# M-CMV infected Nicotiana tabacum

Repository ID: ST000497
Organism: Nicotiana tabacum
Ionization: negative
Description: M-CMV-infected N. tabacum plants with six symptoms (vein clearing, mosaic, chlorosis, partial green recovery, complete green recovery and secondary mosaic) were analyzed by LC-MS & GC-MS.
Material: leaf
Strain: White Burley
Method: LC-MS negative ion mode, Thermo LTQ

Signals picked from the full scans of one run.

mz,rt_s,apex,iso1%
702.6,351,7.1e3,-
396.5,351,6.2e3,-
283.4,351,9.5e5,18
400.3,351,2.9e5,-
90.9,351,2.1e5,5
135.0,351,1.9e5,5
375.2,351,2.7e4,33
703.3,351,1.7e4,-
714.4,351,1.4e4,-
689.1,351,1.4e4,68
432.7,351,1.4e4,-
669.5,351,1.1e4,-
418.3,351,9.5e3,-
803.7,351,9.4e3,-
393.2,351,8.6e3,43
167.1,351,8.5e3,-
672.4,351,6.0e3,-
399.4,352,2.7e4,-
874.7,352,1.6e4,57
789.6,352,1.4e4,-
748.4,352,9.7e3,-
863.4,352,8.8e3,64
513.3,353,1.8e4,30
166.1,353,1.0e4,-
297.5,353,7.2e3,20
845.7,353,7.0e3,-
147.1,353,5.7e3,-
745.3,353,1.9e5,44
334.5,353,6.1e3,-
910.2,354,7.3e3,48
744.6,354,2.7e4,-
723.6,354,8.9e3,43
480.4,355,1.2e5,35
843.7,355,9.4e3,-
570.2,355,7.1e3,-
909.3,355,6.7e3,-
556.1,355,5.9e3,-
397.3,356,2.5e4,-
353.0,356,2.3e4,-
541.7,356,1.7e4,21
396.4,356,1.6e4,-
569.8,356,6.0e3,-
721.7,356,2.9e4,46
396.9,356,2.2e4,-
844.7,357,6.2e3,64
599.4,358,9.3e4,44
598.7,358,2.1e4,-
695.6,358,1.2e4,53
581.6,358,5.8e3,-
743.6,360,3.2e4,49
279.4,360,2.5e4,-
396.9,360,1.8e4,-
353.1,360,1.5e4,26
747.3,361,3.0e4,33
837.6,361,2.2e5,48
719.6,362,4.8e4,-
718.7,362,1.9e4,-
350.7,363,9.0e3,26
720.6,364,2.2e4,-
184.1,364,1.7e4,-
311.5,367,2.3e4,21
817.7,367,1.1e5,50
699.6,367,1.2e4,-
409.5,367,5.7e3,28
161.0,368,2.3e4,-
165.1,368,1.4e4,-
183.2,368,6.7e3,-
459.5,368,1.3e4,39
372.7,368,1.1e4,-
845.7,368,1.1e4,-
830.9,368,7.9e3,-
820.7,369,7.4e3,-
345.4,369,4.3e5,-
445.5,369,9.6e4,40
559.6,369,3.9e4,47
173.0,369,1.7e4,7
680.8,369,1.1e4,46
816.6,369,7.5e3,-
664.7,369,7.4e3,51
397.0,369,6.1e3,42
475.6,369,5.6e3,-
860.2,369,1.4e5,40
517.6,369,3.5e4,50
417.5,369,8.7e3,-
773.7,369,8.2e3,59
883.5,369,7.2e3,-
793.7,370,6.4e4,43
280.5,371,7.3e3,-
787.7,373,7.8e3,70
373.1,373,3.4e4,23
329.0,373,2.7e4,16
859.4,373,2.4e4,-
372.3,373,6.2e3,-
816.3,373,6.1e3,-
846.3,374,8.0e4,45
747.7,374,1.7e4,50
745.6,374,7.9e3,59
870.4,374,7.2e3,-
913.4,375,1.0e4,52
145.0,378,2.6e4,-
